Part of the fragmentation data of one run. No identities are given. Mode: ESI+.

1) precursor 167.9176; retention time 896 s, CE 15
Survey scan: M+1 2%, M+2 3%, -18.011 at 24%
"112.9556","15"
"134.9390","16"
"156.6420","100"

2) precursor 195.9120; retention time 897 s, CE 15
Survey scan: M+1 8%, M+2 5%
"69.0786","45"
"101.8547","62"
"120.9512","71"
"147.1598","23"
"159.9630","100"
"168.1006","29"
"170.9707","52"
"175.0181","42"
"184.1064","83"
"185.8103","59"
"193.9896","32"

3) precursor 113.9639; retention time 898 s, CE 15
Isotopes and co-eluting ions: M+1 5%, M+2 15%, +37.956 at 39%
"64.3253","71"
"96.9608","100"

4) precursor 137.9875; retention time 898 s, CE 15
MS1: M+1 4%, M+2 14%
"129.7863","100"

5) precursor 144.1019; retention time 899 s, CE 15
"144.0975","100"

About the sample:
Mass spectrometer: Waters SYNAPT G2-S
